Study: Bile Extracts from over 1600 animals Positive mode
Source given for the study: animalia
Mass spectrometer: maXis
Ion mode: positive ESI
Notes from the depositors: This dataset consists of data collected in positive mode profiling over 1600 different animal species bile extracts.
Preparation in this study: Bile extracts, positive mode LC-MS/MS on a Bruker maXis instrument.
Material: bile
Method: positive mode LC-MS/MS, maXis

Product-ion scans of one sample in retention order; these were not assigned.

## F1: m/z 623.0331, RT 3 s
mz_array = [331.9535,393.9700,413.9763,415.9715,455.9892,475.9953,477.9880,540.0053,558.0175,623.0323]
intensity_array = [132,250,143,145,206,233,386,998,336,999]

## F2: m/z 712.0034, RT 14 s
mz_array = [158.9653,174.9421,226.9517,242.9234,305.9613,362.9259,378.8976,430.9164,566.8922,644.0208]
intensity_array = [250,91,999,366,91,240,209,164,69,125]

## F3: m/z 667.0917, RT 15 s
mz_array = [158.9657,216.9232,226.9524,227.9512,242.9263,280.0928,294.9427,362.9236,430.9143,622.0296]
intensity_array = [279,33,999,30,44,31,49,126,69,80]

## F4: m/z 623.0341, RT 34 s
mz_array = [289.9437,393.9700,413.9767,415.9723,455.9886,475.9861,477.9897,540.0032,558.0154,623.0327]
intensity_array = [119,220,130,159,224,199,313,999,319,938]

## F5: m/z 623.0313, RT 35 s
mz_array = [331.9497,393.9686,413.9761,415.9727,455.9881,475.9957,477.9898,540.0034,558.0163,623.0309]
intensity_array = [146,253,157,152,226,217,424,999,384,948]

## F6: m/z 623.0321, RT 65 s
mz_array = [331.9548,393.9684,413.9780,415.9697,455.9890,475.9943,477.9895,540.0049,558.0202,623.0322]
intensity_array = [149,235,190,183,171,236,396,999,369,898]

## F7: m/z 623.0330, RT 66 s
mz_array = [393.9697,413.9738,415.9709,455.9878,475.9911,477.9892,540.0067,541.0048,558.0173,623.0321]
intensity_array = [198,156,111,230,250,442,999,126,347,931]

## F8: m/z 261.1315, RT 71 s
mz_array = [114.0623,121.0687,165.0763,180.0714,185.1000,192.1138,228.1346,241.0102,257.1057,261.1291]
intensity_array = [46,41,48,43,68,77,135,51,41,999]

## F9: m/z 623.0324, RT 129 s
mz_array = [331.9548,393.9718,413.9762,415.9672,455.9883,475.9928,477.9874,540.0047,558.0198,623.0328]
intensity_array = [136,263,142,157,211,253,398,999,371,849]

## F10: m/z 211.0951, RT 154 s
mz_array = [132.0504,135.0825,140.0535,153.0724,154.0719,155.0686,167.0624,185.0712,186.0722,191.0363]
intensity_array = [53,74,228,57,74,60,218,999,54,67]

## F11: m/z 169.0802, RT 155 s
mz_array = [97.0807,109.0714,115.0552,120.0762,142.0674,149.0501,169.0768]
intensity_array = [51,52,148,47,85,45,999]

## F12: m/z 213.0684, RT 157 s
mz_array = [104.1128,105.0753,117.0406,126.0949,140.0517,167.0589,185.0435,185.0741,185.1342,186.0761]
intensity_array = [38,32,41,34,143,179,118,999,36,243]

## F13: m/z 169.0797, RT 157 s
mz_array = [115.0562,166.0625,169.0788]
intensity_array = [198,44,999]

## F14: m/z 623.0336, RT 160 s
mz_array = [331.9533,393.9681,413.9782,415.9736,455.9875,475.9929,477.9865,540.0069,558.0155,623.0320]
intensity_array = [112,253,138,134,220,209,359,999,354,896]

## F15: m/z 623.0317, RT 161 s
mz_array = [331.9520,393.9708,413.9737,415.9729,455.9883,475.9928,477.9873,540.0059,558.0192,623.0322]
intensity_array = [131,245,154,147,230,258,403,999,291,874]

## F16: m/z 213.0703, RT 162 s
mz_array = [98.0443,140.0531,141.0531,154.0669,167.0605,168.0968,185.0728,186.0789,187.0829,213.0676]
intensity_array = [21,87,28,27,170,24,999,183,24,97]

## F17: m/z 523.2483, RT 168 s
mz_array = [246.1489,258.1478,352.2224,354.1493,354.2414,355.2443,398.2289,505.2299,521.2560,523.2475]
intensity_array = [56,54,108,45,999,228,151,59,41,509]

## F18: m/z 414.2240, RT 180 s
mz_array = [104.1101,107.0586,125.0051,184.0732,185.0825,213.1534,352.2047,352.2316,354.2339,414.2244]
intensity_array = [365,113,107,999,130,125,130,121,507,236]

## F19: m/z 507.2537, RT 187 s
mz_array = [223.1517,320.2338,338.1502,338.2473,339.2484,364.2319,382.2357,474.2336,489.2339,507.2493]
intensity_array = [45,62,41,999,276,46,159,62,79,475]

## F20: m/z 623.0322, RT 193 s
mz_array = [393.9695,413.9766,415.9709,455.9861,475.9929,477.9869,540.0060,541.0075,558.0195,623.0323]
intensity_array = [249,135,148,181,209,311,999,139,320,952]

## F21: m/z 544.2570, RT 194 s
mz_array = [126.0243,206.0476,208.0656,237.1308,319.2083,347.1946,351.2144,365.2072,367.2285,508.2316]
intensity_array = [999,306,630,287,455,364,279,390,538,350]

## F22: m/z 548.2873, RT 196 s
mz_array = [126.0261,208.0660,209.1340,223.1445,333.2192,334.2207,349.2159,351.2332,458.2382,476.2445]
intensity_array = [771,465,296,272,999,287,335,659,746,559]

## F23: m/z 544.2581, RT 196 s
mz_array = [126.0248,208.0655,319.2026,321.2248,333.2207,347.1978,349.2123,365.2057,367.2253,508.2299]
intensity_array = [999,396,525,303,304,332,500,322,420,311]

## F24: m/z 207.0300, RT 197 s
mz_array = [121.0319,122.0366,148.9787,149.0269,149.0638,149.9948,150.0321,161.1416,167.0335,189.0310]
intensity_array = [164,66,56,999,39,38,126,36,64,61]

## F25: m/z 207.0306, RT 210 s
mz_array = [121.0314,122.0167,145.0985,148.9935,149.0249,150.0282,159.9998,177.1102,187.0256,201.0536]
intensity_array = [136,58,86,60,999,102,55,68,87,59]

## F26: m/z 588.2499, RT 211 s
mz_array = [532.2080,550.2039,552.2365,566.2120,568.2226,570.2462,584.2236,585.2264,586.2371,588.2455]
intensity_array = [324,458,307,346,999,896,347,313,918,568]

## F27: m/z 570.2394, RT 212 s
mz_array = [532.2073,534.2205,550.2115,551.2272,552.2263,553.2394,566.2070,567.2131,568.2224,570.2401]
intensity_array = [88,134,260,91,225,89,85,114,833,999]

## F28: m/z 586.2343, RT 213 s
mz_array = [126.0272,534.2138,538.1929,550.2153,552.2165,566.2103,568.2256,570.2154,584.2224,586.2342]
intensity_array = [127,131,124,170,141,363,473,136,999,978]

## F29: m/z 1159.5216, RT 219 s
mz_array = [339.2671,464.2817,465.2861,466.2849,467.2806,480.2737,482.2921,483.3009,498.2880,500.3007]
intensity_array = [19,999,312,89,17,27,172,59,49,28]

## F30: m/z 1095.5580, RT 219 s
mz_array = [337.2502,462.2661,463.2696,464.2811,465.2870,480.2758,481.2801,482.2867,494.2575,498.2849]
intensity_array = [231,999,268,715,245,934,249,170,162,307]

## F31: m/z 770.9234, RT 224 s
mz_array = [335.2365,460.2500,462.2657,478.2613,479.2643,480.2718,496.2721,497.2743,514.2830,515.2843]
intensity_array = [247,471,437,999,328,261,694,198,599,176]

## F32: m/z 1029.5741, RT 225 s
mz_array = [337.2514,462.2657,463.2693,478.2601,480.2754,481.2793,496.2710,498.2863,514.2816,516.2958]
intensity_array = [114,999,278,230,507,136,132,351,160,134]

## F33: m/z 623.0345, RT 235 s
mz_array = [331.9534,393.9687,413.9760,415.9702,455.9854,475.9926,477.9882,540.0053,558.0170,623.0324]
intensity_array = [132,241,150,137,205,219,392,999,391,980]

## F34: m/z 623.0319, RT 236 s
mz_array = [331.9536,393.9695,413.9758,415.9720,455.9863,475.9945,477.9892,540.0065,558.0155,623.0329]
intensity_array = [144,241,155,143,186,235,431,999,299,915]

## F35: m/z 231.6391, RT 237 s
mz_array = [108.0147,126.0260,128.0233,143.0880,145.1063,147.1201,157.1045,159.1183,197.1353,213.1660]
intensity_array = [159,999,176,208,169,173,196,181,214,181]

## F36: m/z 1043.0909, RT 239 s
mz_array = [462.2661,463.2687,480.2765,481.2811,498.2871,499.2929,516.2960,538.2826,539.2842,1031.5950]
intensity_array = [968,273,752,311,966,326,545,999,282,488]

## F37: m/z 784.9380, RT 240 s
mz_array = [337.2528,462.2665,463.2704,480.2792,481.2846,498.2892,502.2630,520.2672,538.2784,539.2867]
intensity_array = [193,945,329,385,124,209,97,216,999,305]

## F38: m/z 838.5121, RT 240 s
mz_array = [319.2403,337.2518,338.2552,462.2649,463.2735,464.2581,480.2751,481.2800,498.2889,499.2917]
intensity_array = [67,269,85,999,255,67,254,83,133,48]

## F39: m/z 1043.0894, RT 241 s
mz_array = [462.2661,463.2700,480.2778,498.2880,499.2896,516.2982,538.2792,539.2866,1031.5966,1032.6055]
intensity_array = [894,336,903,999,290,657,937,293,528,289]

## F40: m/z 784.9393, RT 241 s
mz_array = [337.2523,462.2656,463.2687,480.2764,481.2825,498.2828,520.2724,538.2776,539.2808,540.2864]
intensity_array = [186,999,328,405,129,232,272,999,271,107]

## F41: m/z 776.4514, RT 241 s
mz_array = [337.2518,338.2551,462.2656,463.2693,464.2675,480.2766,481.2796,498.2863,499.2907,516.2972]
intensity_array = [169,50,999,329,95,422,138,255,88,95]

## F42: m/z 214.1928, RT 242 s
mz_array = [100.1173,101.1230,126.1350,139.0971,139.1267,140.1273,154.1674,182.1657,183.1758]
intensity_array = [302,57,49,79,718,47,41,999,89]

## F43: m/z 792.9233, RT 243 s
mz_array = [319.2355,337.2525,462.2676,463.2683,464.2685,480.2766,481.2781,498.2844,518.2199,554.2411]
intensity_array = [64,219,999,382,100,339,136,147,78,76]

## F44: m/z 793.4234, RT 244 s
mz_array = [337.2506,338.2607,462.1952,462.2651,463.2745,464.2712,480.2780,481.2714,498.2870,500.2206]
intensity_array = [208,71,138,999,356,103,307,101,239,122]

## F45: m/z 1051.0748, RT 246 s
mz_array = [462.2655,463.2699,480.2770,481.2832,498.2892,499.2912,516.2980,538.2809,1031.6091,1032.5948]
intensity_array = [999,339,809,232,891,284,626,443,380,202]

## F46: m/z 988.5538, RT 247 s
mz_array = [337.2528,338.2562,462.2652,463.2703,464.2667,480.2773,481.2821,498.2867,499.2891,516.3010]
intensity_array = [204,68,999,272,86,405,137,217,53,71]

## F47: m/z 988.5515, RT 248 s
mz_array = [319.2433,337.2531,462.2655,463.2694,464.2658,480.2763,481.2810,498.2887,499.2899,516.2990]
intensity_array = [38,158,999,298,105,389,129,186,67,62]

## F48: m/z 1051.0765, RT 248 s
mz_array = [462.2651,463.2667,480.2776,481.2808,498.2886,499.2987,516.2990,517.3021,538.2774,1031.5928]
intensity_array = [957,337,999,305,819,314,643,195,624,270]

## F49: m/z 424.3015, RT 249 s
mz_array = [199.1514,211.1492,227.1438,317.2278,335.2332,351.2297,352.2628,353.2448,369.2385,370.2748]
intensity_array = [398,366,737,415,999,724,697,547,465,390]

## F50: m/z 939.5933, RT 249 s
mz_array = [337.2502,370.2737,388.2834,424.3009,462.2655,463.2701,464.2732,480.2785,481.2803,498.2867]
intensity_array = [190,216,102,82,999,351,73,374,102,171]

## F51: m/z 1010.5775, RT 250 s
mz_array = [462.2677,463.2713,464.2677,480.2773,481.2780,498.2866,499.2909,500.2784,516.2997,517.3037]
intensity_array = [999,257,116,848,217,897,254,83,539,173]

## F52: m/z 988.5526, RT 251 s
mz_array = [337.2515,338.2537,462.2666,463.2683,464.2685,480.2781,481.2820,498.2873,499.2909,516.2988]
intensity_array = [144,55,999,291,100,352,122,180,65,70]

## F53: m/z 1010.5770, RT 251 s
mz_array = [462.2673,463.2687,464.2685,480.2758,481.2821,498.2880,499.2885,516.2991,517.2991,538.2795]
intensity_array = [928,236,92,773,229,999,253,618,174,97]

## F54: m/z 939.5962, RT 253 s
mz_array = [337.2509,338.2520,370.2771,424.3037,462.2671,463.2679,464.2702,480.2748,481.2809,498.2845]
intensity_array = [200,73,103,79,999,330,82,335,113,174]

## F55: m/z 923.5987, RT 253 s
mz_array = [337.2516,354.2778,372.2883,462.2661,463.2680,464.2677,480.2760,481.2760,498.2893,922.0166]
intensity_array = [184,137,79,999,337,104,350,101,183,95]

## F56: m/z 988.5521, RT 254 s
mz_array = [337.2524,338.2563,462.2674,463.2709,464.2633,480.2758,481.2789,498.2888,499.2967,516.2957]
intensity_array = [196,48,999,306,93,375,102,147,48,59]

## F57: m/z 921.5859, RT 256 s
mz_array = [337.2523,388.2840,406.2947,462.2658,463.2693,464.2663,480.2765,481.2809,498.2867,516.2965]
intensity_array = [145,59,56,999,297,73,393,96,201,69]

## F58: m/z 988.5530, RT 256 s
mz_array = [337.2537,462.2664,463.2710,464.2664,480.2772,481.2784,498.2874,499.2943,516.3026,538.2772]
intensity_array = [212,999,335,96,378,100,204,62,69,134]

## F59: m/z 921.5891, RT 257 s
mz_array = [337.2523,388.2831,406.2937,407.2962,462.2660,463.2693,464.2688,480.2771,481.2797,498.2878]
intensity_array = [165,66,317,88,999,291,77,366,105,201]

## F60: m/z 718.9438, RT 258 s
mz_array = [337.2507,388.2864,406.2918,462.2667,463.2679,464.2678,480.2751,481.2821,498.2889,499.2924]
intensity_array = [219,87,112,999,295,106,375,117,188,66]

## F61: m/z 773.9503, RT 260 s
mz_array = [337.2520,338.2550,462.2646,463.2704,464.2680,480.2737,481.2797,498.2860,499.2942,516.2935]
intensity_array = [150,53,999,260,102,381,157,218,69,77]

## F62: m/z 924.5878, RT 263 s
mz_array = [337.2510,462.2667,463.2706,464.2696,480.2799,481.2807,498.2884,502.2975,520.3063,922.0211]
intensity_array = [231,999,289,114,284,94,112,57,76,56]

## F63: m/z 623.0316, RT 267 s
mz_array = [393.9689,413.9756,415.9727,455.9879,475.9924,477.9887,540.0057,541.0096,558.0178,623.0320]
intensity_array = [220,157,144,214,221,427,999,143,366,955]

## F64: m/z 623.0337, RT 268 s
mz_array = [331.9513,393.9692,413.9762,415.9737,455.9868,475.9937,477.9885,540.0060,558.0155,623.0320]
intensity_array = [132,248,153,133,218,253,412,999,358,990]

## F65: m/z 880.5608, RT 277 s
mz_array = [319.2417,337.2518,338.2549,354.2782,355.2803,372.2876,373.2906,390.2984,408.3078,409.3148]
intensity_array = [62,280,77,999,263,548,146,117,201,54]

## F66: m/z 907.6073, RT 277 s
mz_array = [337.2524,354.2776,355.2811,372.2882,373.2918,390.3003,408.3117,464.2816,465.2843,482.2933]
intensity_array = [235,999,247,656,171,207,344,689,203,89]

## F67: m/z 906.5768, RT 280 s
mz_array = [337.2508,354.2780,372.2887,385.2717,408.3102,464.2814,465.2858,466.2813,480.2786,482.2911]
intensity_array = [60,174,116,72,74,999,300,92,66,89]

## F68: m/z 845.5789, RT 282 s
mz_array = [353.2466,354.2767,355.2655,367.2652,372.2875,373.2735,385.2718,386.2751,401.2693,403.2826]
intensity_array = [211,200,110,287,114,153,999,295,105,400]

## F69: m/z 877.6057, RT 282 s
mz_array = [335.2375,353.2475,354.2760,355.2651,367.2650,371.2558,373.2738,385.2733,386.2747,403.2837]
intensity_array = [152,399,265,168,341,185,185,999,303,448]

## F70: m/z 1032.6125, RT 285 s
mz_array = [417.3363,462.2660,464.2806,465.2852,480.2749,482.2949,483.2943,500.3024,502.2984,622.0338]
intensity_array = [210,195,999,273,86,214,80,184,96,78]

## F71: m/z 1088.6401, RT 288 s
mz_array = [475.3389,502.2963,503.2988,504.2989,520.3099,521.3134,538.3183,539.3211,556.3304,557.3279]
intensity_array = [187,999,363,154,607,192,546,163,444,169]

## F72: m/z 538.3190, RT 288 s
mz_array = [104.1118,109.1030,126.0243,148.0028,184.0756,213.1647,377.2879,382.3155,399.3211,502.2932]
intensity_array = [530,302,328,287,999,282,278,278,399,361]

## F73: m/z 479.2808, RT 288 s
mz_array = [126.0242,145.1064,147.1200,159.1185,184.0737,197.1343,208.0663,211.1509,213.1690,399.3234]
intensity_array = [999,501,502,508,721,459,442,626,484,599]

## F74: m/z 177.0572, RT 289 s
mz_array = [111.0489,121.0334,122.0326,131.0849,133.1098,149.0258,150.0041,150.0301,151.0251,167.0388]
intensity_array = [100,445,67,21,18,999,23,118,28,61]

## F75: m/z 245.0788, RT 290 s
mz_array = [100.1094,123.1228,147.1024,151.1162,160.1139,165.1316,166.1312,184.0813,188.0769,193.1083]
intensity_array = [389,710,999,642,626,955,505,830,509,694]

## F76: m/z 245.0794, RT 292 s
mz_array = [101.9165,147.1066,160.1140,165.1339,169.1032,184.0743,185.1088,186.0101,211.0604,226.0797]
intensity_array = [368,999,609,473,618,583,442,364,478,710]

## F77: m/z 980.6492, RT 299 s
mz_array = [393.3125,518.3287,519.3312,520.3340,536.3402,537.3460,538.3363,554.3489,555.3535,572.3585]
intensity_array = [100,999,327,106,418,161,40,144,53,66]

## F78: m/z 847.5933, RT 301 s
mz_array = [355.2617,367.2617,368.2658,373.2722,385.2721,386.2762,403.2830,404.2859,421.2924,439.3030]
intensity_array = [109,717,195,103,999,266,377,102,178,171]

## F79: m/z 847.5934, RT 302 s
mz_array = [355.2622,367.2618,368.2657,373.2728,385.2721,386.2762,403.2824,404.2867,421.2943,439.3044]
intensity_array = [112,680,188,103,999,280,375,105,151,146]

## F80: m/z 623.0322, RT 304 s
mz_array = [331.9549,393.9695,413.9755,415.9709,455.9880,475.9902,477.9894,540.0052,558.0161,623.0327]
intensity_array = [127,214,153,156,220,275,353,999,322,887]

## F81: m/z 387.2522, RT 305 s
mz_array = [155.0877,173.1004,183.1190,197.1340,209.1348,210.1420,211.1483,311.2005,351.2319,369.2403]
intensity_array = [446,595,688,352,323,534,333,792,331,999]

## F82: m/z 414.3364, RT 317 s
mz_array = [145.1025,159.1179,173.1347,184.0728,185.1342,253.1945,255.2089,281.2216,395.2939,396.3109]
intensity_array = [463,356,370,312,410,999,347,340,387,369]

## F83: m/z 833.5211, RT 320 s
mz_array = [267.1741,323.2000,349.2152,381.2414,382.2437,399.2515,400.2552,401.2588,417.2615,418.2652]
intensity_array = [34,51,39,177,38,999,279,52,647,176]

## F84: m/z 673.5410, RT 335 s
mz_array = [184.0756,283.2411,284.2477,299.2380,301.2509,337.2307,339.2483,357.2383,369.2748,462.2624]
intensity_array = [377,999,268,260,401,137,477,137,126,114]

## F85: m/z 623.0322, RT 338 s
mz_array = [184.0760,393.9691,413.9794,415.9721,455.9901,475.9946,477.9916,540.0057,558.0146,623.0331]
intensity_array = [185,227,202,128,250,243,356,999,295,931]

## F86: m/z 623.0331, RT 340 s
mz_array = [184.0758,351.9604,393.9697,455.9868,475.9961,477.9877,540.0053,541.0110,558.0124,623.0313]
intensity_array = [160,130,207,215,239,410,999,135,296,894]

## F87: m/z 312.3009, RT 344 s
mz_array = [109.1067,198.2232,199.2261,208.2092,224.2375,237.2338,238.2376,280.2747,281.2780,312.2989]
intensity_array = [47,863,161,33,60,475,62,999,231,281]

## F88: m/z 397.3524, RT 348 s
mz_array = [98.0725,110.0747,127.0997,184.0756,280.2643,292.2612,324.2908,365.3265,366.3304,397.3506]
intensity_array = [94,946,112,167,84,117,98,999,264,160]

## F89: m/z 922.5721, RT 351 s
mz_array = [184.0762,337.2518,353.2467,371.2589,462.2660,463.2673,464.2702,480.2779,481.2790,498.2869]
intensity_array = [47,190,63,61,999,278,95,189,57,85]

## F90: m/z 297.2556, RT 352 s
mz_array = [105.0730,133.1061,137.0608,145.1028,159.1226,187.1475,189.1640,254.2061,282.3180,297.2587]
intensity_array = [396,424,999,317,302,424,597,294,341,891]

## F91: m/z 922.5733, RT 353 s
mz_array = [104.1113,184.0749,337.2538,459.2497,462.2653,463.2720,480.2778,496.3390,497.3439,518.3195]
intensity_array = [154,318,221,116,999,237,158,417,174,229]

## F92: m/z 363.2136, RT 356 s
mz_array = [95.0900,109.1024,114.0712,184.0763,235.0618,263.2481,308.2706,334.2823,361.2414,363.2144]
intensity_array = [59,101,84,306,77,247,117,999,100,154]

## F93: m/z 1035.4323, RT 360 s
mz_array = [184.0741,260.1025,292.0949,293.0909,462.2652,482.3524,496.3419,518.3242,529.2100,530.2097]
intensity_array = [325,101,417,113,116,228,91,96,999,439]

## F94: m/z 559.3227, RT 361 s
mz_array = [98.9865,104.1123,109.0309,127.0419,155.0138,163.0648,173.0268,184.0754,261.0399,299.2940]
intensity_array = [616,111,349,143,146,226,132,334,999,130]

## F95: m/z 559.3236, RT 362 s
mz_array = [98.9888,104.1120,109.0320,127.0457,155.0134,163.0666,184.0736,261.0387,262.0473,299.2911]
intensity_array = [591,121,291,182,219,277,602,999,87,124]

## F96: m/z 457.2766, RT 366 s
mz_array = [184.0727,209.1322,422.2685,422.3724,423.3751,424.3675,454.3309,454.3935,455.4030,457.2734]
intensity_array = [110,33,33,372,177,44,30,66,59,999]

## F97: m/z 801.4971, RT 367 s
mz_array = [184.0757,801.4961]
intensity_array = [15,999]

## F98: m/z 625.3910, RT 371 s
mz_array = [184.0739,393.9649,475.9930,477.9912,540.0031,541.0126,558.0178,622.0279,623.0281,625.3918]
intensity_array = [141,29,33,50,101,36,36,613,185,999]

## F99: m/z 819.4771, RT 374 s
mz_array = [104.1126,184.0770,321.1422,353.2486,421.2311,422.2359,423.2432,445.2542,459.2820,462.2650]
intensity_array = [36,351,132,43,999,153,43,64,41,40]

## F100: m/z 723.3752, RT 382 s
mz_array = [184.0753,202.9639,220.9738,222.9709,301.1403,302.1446,303.1449,315.0842,333.0964,445.2238]
intensity_array = [63,352,478,26,999,180,22,25,149,64]
